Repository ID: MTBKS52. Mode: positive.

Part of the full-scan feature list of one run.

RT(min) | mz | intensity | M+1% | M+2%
18.23 | 108.969 | 9.1e0 | - | -
18.24 | 131.935 | 1.5e1 | - | -
18.24 | 146.982 | 8.1e0 | - | -
18.24 | 185.921 | 8.1e0 | - | -
18.24 | 135.942 | 7.1e0 | - | -
18.25 | 141.003 | 1.4e1 | - | -
18.26 | 414.722 | 2.9e1 | - | -
18.26 | 100.936 | 7.1e0 | - | -
18.26 | 512.792 | 5.7e0 | - | -
18.27 | 149.956 | 1.5e1 | - | -
18.27 | 151.953 | 1.0e1 | - | -
18.27 | 172.963 | 8.1e0 | - | -
18.27 | 412.769 | 7.0e0 | - | -
18.27 | 115.970 | 2.4e1 | - | -
18.30 | 256.883 | 2.2e1 | - | -
18.30 | 147.961 | 1.1e1 | - | -
18.30 | 247.935 | 6.1e0 | - | -
18.31 | 114.972 | 4.9e1 | - | -
18.31 | 303.874 | 2.0e1 | - | -
18.32 | 112.964 | 1.9e1 | - | -
18.32 | 171.994 | 1.1e1 | - | -
18.32 | 414.729 | 2.6e1 | - | -
18.32 | 236.942 | 1.6e1 | - | -
18.32 | 235.868 | 1.4e1 | - | -
18.32 | 146.941 | 1.4e1 | - | -
18.33 | 159.969 | 3.9e1 | - | -
18.33 | 236.936 | 1.3e1 | - | -
18.33 | 126.970 | 9.8e0 | - | -
18.33 | 112.024 | 6.9e0 | - | -
18.34 | 453.760 | 1.4e1 | - | -
18.35 | 193.919 | 3.7e1 | - | -
18.35 | 111.026 | 2.3e1 | - | -
18.35 | 158.001 | 1.9e1 | - | -
18.35 | 102.019 | 1.1e1 | - | -
18.36 | 169.980 | 9.4e0 | - | -
18.36 | 218.864 | 7.1e0 | - | -
18.37 | 385.802 | 7.1e0 | - | -
18.39 | 265.873 | 6.1e0 | - | -
18.40 | 108.970 | 8.8e0 | - | -
18.42 | 143.965 | 4.9e1 | - | -
18.42 | 107.958 | 1.4e1 | - | -
18.43 | 114.975 | 3.5e1 | - | -
18.45 | 118.949 | 3.9e1 | - | -
18.45 | 145.932 | 3.4e1 | - | -
18.45 | 110.026 | 1.0e1 | - | -
18.46 | 293.846 | 1.6e1 | - | -
18.46 | 100.514 | 6.1e0 | - | -
18.48 | 159.969 | 3.5e1 | - | -
18.49 | 111.028 | 1.5e1 | - | -
18.49 | 363.767 | 1.2e1 | - | -
18.49 | 146.940 | 1.9e1 | - | -
18.49 | 303.870 | 9.1e0 | - | -
18.50 | 182.976 | 4.2e1 | - | -
18.50 | 135.950 | 2.3e1 | - | -
18.50 | 259.871 | 1.7e1 | - | -
18.50 | 137.966 | 1.1e1 | - | -
18.51 | 100.939 | 2.0e1 | - | -
18.51 | 262.855 | 1.2e1 | - | -
18.52 | 158.007 | 1.7e1 | - | -
18.52 | 112.961 | 1.5e1 | - | -
18.52 | 111.023 | 9.1e0 | - | -
18.52 | 100.511 | 8.1e0 | - | -
18.52 | 153.956 | 7.1e0 | - | -
18.53 | 139.969 | 3.9e1 | - | -
18.54 | 145.933 | 3.7e1 | - | -
18.54 | 193.926 | 2.4e1 | - | -
18.55 | 117.941 | 3.4e1 | - | -
18.55 | 234.941 | 1.3e1 | - | -
18.55 | 158.013 | 9.8e0 | - | -
18.56 | 241.880 | 1.6e1 | - | -
18.57 | 244.861 | 8.1e0 | - | -
18.59 | 246.861 | 3.8e1 | - | -
18.59 | 140.961 | 1.0e1 | - | -
18.60 | 263.863 | 2.2e1 | - | -
18.60 | 145.940 | 4.3e1 | - | -
18.60 | 158.005 | 1.2e1 | - | -
18.60 | 107.000 | 6.1e0 | - | -
18.62 | 146.942 | 3.2e1 | - | -
18.62 | 111.026 | 6.1e0 | - | -
18.63 | 135.948 | 3.3e1 | - | -
18.63 | 408.767 | 1.9e1 | - | -
18.63 | 131.933 | 8.0e0 | - | -
18.65 | 106.992 | 7.1e0 | - | -
18.65 | 276.885 | 7.1e0 | - | -
18.65 | 116.959 | 7.1e0 | - | -
18.66 | 512.789 | 6.1e0 | - | -
18.69 | 154.973 | 1.3e1 | - | -
18.69 | 139.026 | 6.1e0 | - | -
18.70 | 235.863 | 1.5e1 | - | -
18.70 | 213.928 | 6.1e0 | - | -
18.71 | 135.953 | 3.1e1 | - | -
18.72 | 107.957 | 2.0e1 | - | -
18.74 | 128.954 | 4.5e1 | - | -
18.74 | 145.939 | 4.2e1 | - | -
18.74 | 139.966 | 3.1e1 | - | -
18.74 | 246.865 | 2.3e1 | - | -
18.74 | 195.905 | 8.1e0 | - | -
18.75 | 115.980 | 8.6e0 | - | -
18.76 | 363.770 | 8.1e0 | - | -
18.77 | 126.970 | 9.1e0 | - | -
18.78 | 163.943 | 1.7e1 | - | -
18.79 | 145.933 | 4.1e1 | - | -
18.79 | 144.967 | 9.7e0 | - | -
18.81 | 304.881 | 7.1e0 | - | -
18.81 | 125.970 | 6.1e0 | - | -
18.82 | 159.973 | 1.7e1 | - | -
18.82 | 186.957 | 3.2e1 | - | -
18.82 | 246.858 | 2.4e1 | - | -
18.84 | 142.967 | 2.9e1 | - | -
18.85 | 263.864 | 1.8e1 | - | -
18.85 | 115.971 | 8.1e0 | - | -
18.88 | 106.998 | 8.0e0 | - | -
18.90 | 236.944 | 7.6e0 | - | -
18.91 | 135.951 | 4.4e1 | - | -
18.91 | 111.967 | 1.0e1 | - | -
18.92 | 143.963 | 3.9e1 | - | -
18.93 | 131.938 | 6.1e0 | - | -
18.93 | 156.972 | 1.1e1 | - | -
18.93 | 115.978 | 1.0e1 | - | -
18.94 | 116.957 | 9.1e0 | - | -
18.95 | 186.962 | 2.8e1 | - | -
18.95 | 107.959 | 2.7e1 | - | -
18.99 | 145.934 | 4.5e1 | - | -
19.00 | 163.941 | 1.9e1 | - | -
19.00 | 263.858 | 1.7e1 | - | -
19.04 | 241.874 | 1.3e1 | - | -
19.04 | 143.966 | 4.1e1 | - | -
19.04 | 115.974 | 8.1e0 | - | -
19.05 | 135.952 | 4.9e1 | - | -
19.05 | 146.945 | 2.9e1 | - | -
19.06 | 186.957 | 3.5e1 | - | -
19.06 | 112.961 | 1.0e1 | - | -
19.09 | 158.005 | 8.1e0 | - | -
19.09 | 146.940 | 2.5e1 | - | -
19.09 | 100.939 | 2.4e1 | - | -
19.09 | 154.964 | 8.1e0 | - | -
19.09 | 111.032 | 6.0e0 | - | -
19.12 | 241.880 | 1.2e1 | - | -
19.14 | 142.966 | 2.9e1 | - | -
19.15 | 276.889 | 6.1e0 | - | -
19.16 | 128.953 | 3.3e1 | - | -
19.16 | 163.943 | 2.5e1 | - | -
19.16 | 159.966 | 1.6e1 | - | -
19.17 | 114.976 | 1.3e1 | - | -
19.18 | 146.941 | 2.5e1 | - | -
19.18 | 100.941 | 1.9e1 | - | -
19.18 | 111.976 | 1.0e1 | - | -
19.19 | 186.961 | 3.0e1 | - | -
19.19 | 105.965 | 1.0e1 | - | -
19.20 | 186.957 | 3.1e1 | - | -
19.20 | 281.049 | 1.0e1 | - | -
19.20 | 137.968 | 8.1e0 | - | -
19.21 | 112.959 | 9.4e0 | - | -
19.21 | 115.974 | 6.1e0 | - | -
19.23 | 143.962 | 3.8e1 | - | -
19.25 | 258.874 | 2.3e1 | - | -
19.25 | 158.001 | 1.0e1 | - | -
19.26 | 128.956 | 4.5e1 | - | -
19.26 | 154.976 | 1.1e1 | - | -
19.27 | 105.945 | 9.1e0 | - | -
19.27 | 114.967 | 9.1e0 | - | -
19.27 | 414.735 | 8.1e0 | - | -
19.29 | 453.749 | 8.1e0 | - | -
19.31 | 145.960 | 2.1e1 | - | -
19.31 | 117.941 | 5.0e1 | - | -
19.31 | 145.932 | 4.0e1 | - | -
19.33 | 101.976 | 1.1e1 | - | -
19.34 | 100.937 | 1.4e1 | - | -
19.36 | 143.964 | 3.4e1 | - | -
19.37 | 156.968 | 7.1e0 | - | -
19.39 | 235.865 | 8.0e0 | - | -
19.39 | 453.760 | 7.1e0 | - | -
19.40 | 107.957 | 2.8e1 | - | -
19.40 | 116.959 | 7.1e0 | - | -
19.41 | 143.961 | 3.8e1 | - | -
19.42 | 145.934 | 4.6e1 | - | -
19.42 | 147.955 | 6.1e0 | - | -
19.44 | 101.972 | 7.9e0 | - | -
19.44 | 111.036 | 7.1e0 | - | -
